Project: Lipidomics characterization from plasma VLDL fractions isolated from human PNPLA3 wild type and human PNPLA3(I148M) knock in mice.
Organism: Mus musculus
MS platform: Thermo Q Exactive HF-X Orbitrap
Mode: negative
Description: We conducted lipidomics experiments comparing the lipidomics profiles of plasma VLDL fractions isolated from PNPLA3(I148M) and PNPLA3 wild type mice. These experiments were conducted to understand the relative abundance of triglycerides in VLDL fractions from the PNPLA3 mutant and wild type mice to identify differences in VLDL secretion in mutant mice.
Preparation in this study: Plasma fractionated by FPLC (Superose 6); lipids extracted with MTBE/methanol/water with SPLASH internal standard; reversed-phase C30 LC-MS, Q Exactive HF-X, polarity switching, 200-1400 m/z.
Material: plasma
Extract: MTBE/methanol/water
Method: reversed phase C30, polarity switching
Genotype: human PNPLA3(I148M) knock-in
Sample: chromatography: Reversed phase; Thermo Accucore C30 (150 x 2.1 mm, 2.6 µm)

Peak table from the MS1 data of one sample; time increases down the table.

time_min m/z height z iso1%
11.38 247.795 8.6e4 - -
11.38 253.089 6.5e4 - -
11.39 248.730 1.8e5 - -
11.39 249.214 1.2e5 - -
11.39 243.060 8.5e4 - -
11.39 242.177 8.4e4 - -
11.41 446.906 1.3e5 - -
11.41 343.124 7.4e4 - -
11.42 267.068 1.0e5 - -
11.42 330.112 9.0e4 - -
11.44 582.882 8.7e4 - -
11.44 230.041 6.7e4 - -
11.45 236.930 1.4e5 - -
11.45 235.919 9.1e4 - -
11.45 301.526 6.8e4 - -
11.45 634.880 6.7e4 - -
11.46 415.925 7.3e4 - -
11.48 353.955 8.3e4 - -
11.48 652.829 7.9e4 - -
11.48 369.103 5.5e4 - -
11.48 253.145 4.9e4 - -
11.49 372.127 7.0e4 - -
11.49 218.078 6.8e4 - -
11.52 248.829 1.0e5 - -
11.52 514.922 7.9e4 - -
11.52 466.945 7.0e4 - -
11.54 249.118 9.8e4 - -
11.54 367.135 9.3e4 - -
11.54 209.154 7.6e4 - -
11.54 287.069 5.2e4 - -
11.55 245.989 8.0e4 - -
11.55 840.943 6.6e4 - -
11.57 224.992 1.4e5 - -
11.60 726.646 9.2e4 - -
11.60 624.860 7.1e4 - -
11.61 314.909 1.3e5 - -
11.61 439.416 5.0e4 - -
11.63 793.629 5.6e4 - -
11.64 200.919 4.8e4 - -
11.66 249.964 8.4e4 - -
11.69 248.830 1.0e5 - -
11.69 582.882 8.2e4 - -
11.69 397.369 5.8e4 - -
11.69 467.447 4.9e4 - -
11.70 652.829 6.7e4 - -
11.70 304.914 5.8e4 - -
11.73 311.169 8.6e4 - -
11.77 300.082 6.5e4 - -
11.79 393.943 7.7e4 - -
11.79 735.583 7.2e4 - -
11.80 237.076 9.6e4 - -
11.82 346.997 9.3e4 - -
11.82 814.602 6.9e4 - -
11.82 311.048 6.8e4 - -
11.83 249.964 9.8e4 - -
11.83 200.919 5.8e4 - -
11.83 514.922 5.4e4 - -
11.86 640.810 8.7e4 - -
11.88 250.981 8.1e4 - -
11.89 443.151 6.4e4 - -
11.89 212.965 5.4e4 - -
11.91 249.117 1.0e5 - -
11.91 397.369 7.2e4 - -
11.92 249.964 1.0e5 - -
11.92 411.385 7.4e4 - -
11.92 357.117 7.0e4 - -
11.94 624.860 9.0e4 - -
11.94 287.069 8.8e4 - -
11.94 216.118 5.1e4 - -
11.95 290.119 6.6e4 - -
11.97 828.564 2.0e5 1 51
11.97 248.826 7.5e4 - -
11.98 732.627 9.2e4 - -
11.98 456.898 6.5e4 - -
11.98 311.169 6.1e4 - -
11.99 304.914 7.8e4 - -
11.99 315.082 6.9e4 - -
12.01 378.919 1.9e5 - -
12.01 248.938 1.6e5 - -
12.01 812.629 1.0e5 - -
12.02 248.932 1.2e5 - -
12.02 610.843 8.0e4 - -
12.04 353.955 7.6e4 - -
12.04 590.898 6.8e4 - -
12.04 231.049 6.4e4 - -
12.05 440.889 5.8e4 - -
12.07 747.613 1.7e5 - -
12.08 243.060 9.1e4 - -
12.08 278.111 6.7e4 - -
12.10 371.902 6.9e4 - -
12.10 311.169 6.5e4 - -
12.11 652.829 8.9e4 - -
12.13 250.160 9.6e4 - -
12.13 576.883 6.1e4 - -
12.14 753.544 7.5e4 - -
12.14 642.807 7.0e4 - -
12.16 850.562 9.8e4 1 71
12.16 726.644 9.5e4 - -
12.16 467.949 7.2e4 - -
12.17 568.892 1.6e5 - -
